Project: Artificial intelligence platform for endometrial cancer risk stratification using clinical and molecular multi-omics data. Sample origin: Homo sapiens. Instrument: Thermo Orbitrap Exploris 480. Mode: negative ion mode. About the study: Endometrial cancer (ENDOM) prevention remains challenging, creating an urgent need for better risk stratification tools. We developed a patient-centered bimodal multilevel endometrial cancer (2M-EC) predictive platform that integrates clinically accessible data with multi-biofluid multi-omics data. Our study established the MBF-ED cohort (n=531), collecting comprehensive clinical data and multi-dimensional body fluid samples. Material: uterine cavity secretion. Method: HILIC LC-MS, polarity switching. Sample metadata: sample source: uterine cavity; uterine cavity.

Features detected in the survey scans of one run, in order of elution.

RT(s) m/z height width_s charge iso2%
52 211.011 8.7e5 9 - -
52 391.226 8.7e5 7 - -
52 231.027 8.0e5 5 - -
52 369.174 7.4e5 15 - -
52 795.516 6.9e5 5 - -
52 355.322 6.7e5 3 - -
52 73.997 6.5e5 7 - -
52 335.181 6.0e5 7 - -
52 817.504 5.3e5 3 - -
53 264.019 1.3e6 9 - -
53 293.189 1.1e6 5 - -
53 236.024 1.1e6 12 - -
53 281.101 1.0e6 5 - -
53 115.004 3.3e6 5 - -
53 148.040 9.8e5 30 - -
54 339.200 1.9e6 88 - -
54 163.040 1.5e6 9 - -
54 188.112 1.1e6 7 - -
54 293.212 1.1e6 11 - -
54 232.059 1.1e6 8 - -
54 783.518 1.0e6 3 - -
54 273.066 9.5e5 13 - -
54 195.012 8.9e5 7 - -
54 202.029 8.7e5 10 - -
54 222.081 8.7e5 7 - -
54 807.517 8.4e5 6 - -
54 158.061 8.2e5 22 - -
54 905.604 8.0e5 8 - -
54 206.049 7.5e5 19 - -
54 236.079 7.3e5 3 - -
54 114.936 7.2e5 12 - -
54 91.055 6.4e5 6 - -
54 170.127 6.2e5 6 - -
54 219.015 6.2e5 9 - -
54 195.139 5.8e5 9 - -
55 747.519 2.8e6 5 - -
55 435.288 2.4e6 5 - -
55 212.003 1.7e6 15 - -
55 117.019 1.5e6 11 - -
55 368.263 1.2e6 5 - -
55 151.023 8.3e5 7 - -
55 234.044 8.1e5 9 - -
55 136.943 7.9e5 9 - -
55 296.231 7.2e5 7 - -
55 407.257 4.8e6 4 1 -
55 356.263 4.0e6 4 - -
55 208.061 3.4e6 6 - -
55 164.035 3.1e6 11 - -
55 346.181 3.0e6 7 1 -
55 163.007 2.1e6 11 - -
55 379.216 1.9e6 9 - -
55 200.002 1.7e6 13 - -
55 993.658 1.2e6 7 1 -
55 253.810 1.2e6 19 - -
55 433.273 9.4e5 7 - -
55 401.200 9.1e5 9 - -
55 232.011 7.3e5 18 - -
55 221.024 7.1e5 8 - -
55 494.290 6.7e5 11 - -
55 119.978 6.5e5 7 - -
55 300.263 6.3e5 9 - -
56 319.170 4.5e6 6 1 -
56 164.072 3.9e6 7 - -
56 552.273 1.8e6 5 - -
56 229.144 1.5e6 3 - -
56 335.200 9.9e5 5 - -
56 399.185 6.6e5 24 - -
57 328.232 3.7e6 3 1 -
57 211.134 2.8e6 3 - -
57 309.171 2.5e6 6 - -
57 293.177 2.3e6 7 - -
57 425.200 1.6e6 8 - -
57 221.155 1.4e6 6 - -
57 337.215 1.2e6 7 - -
57 393.278 1.0e6 5 - -
57 173.046 8.1e5 9 - -
57 327.218 8.0e5 3 - -
57 229.098 7.4e5 10 - -
57 129.031 7.2e5 9 - -
57 154.015 5.8e5 5 - -
57 233.067 5.8e5 9 - -
57 528.273 4.4e6 4 1 -
57 187.134 3.7e6 5 - -
57 314.216 3.7e6 4 - -
57 274.039 3.4e6 6 - -
57 279.614 2.9e6 8 - -
57 99.009 2.8e6 13 - -
57 185.118 2.5e6 5 - -
57 549.453 2.2e6 9 1 -
57 149.003 2.0e6 9 - -
57 236.105 1.7e6 5 - -
57 199.061 1.6e6 8 - -
57 167.108 1.5e6 7 - -
57 343.141 1.5e6 5 - -
57 477.395 1.3e6 7 - -
57 267.197 1.1e6 4 - -
57 221.082 1.1e6 5 - -
57 471.252 1.1e6 5 - -
57 71.050 1.1e6 8 - -
57 276.091 9.8e5 9 - -
57 325.250 7.0e5 9 - -
57 490.362 5.5e5 9 - -
58 539.432 3.7e6 5 1 -
58 447.252 3.5e6 5 1 -
58 503.411 3.3e6 9 1 -
58 431.317 3.3e6 4 1 -
58 555.442 2.5e6 9 1 -
58 190.087 2.5e6 10 - -
58 279.197 2.3e6 5 - -
58 191.013 2.3e6 15 - -
58 241.181 2.2e6 5 - -
58 545.421 2.2e6 5 - -
58 239.165 2.1e6 6 - -
58 475.295 1.9e6 5 - -
58 561.489 1.8e6 7 1 -
58 475.380 1.8e6 12 1 -
58 151.007 1.7e6 9 - -
58 303.066 1.6e6 7 - -
58 522.320 1.5e6 4 - -
58 282.067 1.5e6 7 - -
58 423.348 1.4e6 7 - -
58 315.254 1.4e6 5 - -
58 471.348 1.3e6 11 - -
58 531.442 1.3e6 9 - -
58 76.970 1.2e6 9 - -
58 417.301 1.2e6 9 - -
58 433.332 1.1e6 9 - -
58 296.187 1.1e6 6 - -
58 1037.684 1.0e6 8 1 -
58 225.111 1.0e6 6 - -
58 212.023 9.9e5 15 - -
58 365.246 9.5e5 11 - -
58 179.030 9.1e5 13 - -
58 219.045 9.1e5 18 - -
58 503.326 8.6e5 3 - -
58 533.385 8.3e5 7 - -
58 241.073 7.7e5 9 - -
58 164.002 7.7e5 7 - -
58 425.302 7.2e5 8 - -
58 199.979 6.9e5 8 - -
58 265.026 6.7e5 5 - -
58 455.248 6.4e5 7 - -
58 121.992 5.3e5 16 - -
58 128.072 5.3e5 10 - -
58 112.040 5.3e5 57 - -
59 311.223 3.6e6 7 - -
59 129.092 3.5e6 9 - -
59 501.395 3.5e6 11 1 -
59 315.042 3.0e6 79 - -
59 576.472 2.3e6 10 - -
59 234.077 2.2e6 6 - -
59 331.249 2.2e6 3 - -
59 605.407 2.0e6 4 1 -
59 241.040 2.0e6 13 - -
59 579.440 1.9e6 7 1 -
59 238.003 1.9e6 13 - -
59 213.150 1.6e6 11 - -
59 571.436 1.3e6 9 - -
59 298.257 1.1e6 5 - -
59 615.461 1.1e6 10 1 -
59 581.455 1.1e6 5 - -
59 474.367 1.1e6 10 - -
59 1081.710 1.0e6 5 - -
59 579.499 1.0e6 8 - -
59 224.093 9.9e5 7 - -
59 520.409 8.4e5 14 - -
59 182.013 8.2e5 6 - -
59 177.092 7.8e5 5 - -
59 135.031 7.7e5 15 - -
59 232.040 7.3e5 8 - -
59 286.185 7.1e5 4 - -
59 464.347 6.9e5 13 - -
59 551.468 6.5e5 10 - -
59 599.465 6.1e5 6 - -
59 96.009 5.8e5 20 - -
59 259.039 5.8e5 7 - -
59 818.588 5.8e5 9 - -
59 165.092 3.0e6 7 - -
59 577.484 2.5e6 11 - -
59 421.333 2.3e6 9 - -
59 427.300 2.2e6 10 1 -
59 491.375 1.9e6 11 - -
59 182.997 1.7e6 9 - -
59 519.321 1.3e6 11 - -
59 505.427 9.1e5 9 - -
59 236.096 6.4e5 81 - -
59 248.071 5.0e5 7 - -
60 591.391 3.8e6 5 1 -
60 391.286 2.7e6 12 1 -
60 504.274 2.5e6 5 1 -
60 529.427 1.9e6 9 - -
60 253.029 1.5e6 10 - -
60 215.165 1.1e6 25 - -
60 208.065 1.1e6 7 - -
60 597.450 8.4e5 7 - -
60 256.192 7.9e5 3 - -
60 538.420 5.4e5 11 - -
60 179.055 5.1e5 19 - -
60 595.436 4.7e5 5 - -
60 420.320 4.6e5 5 - -
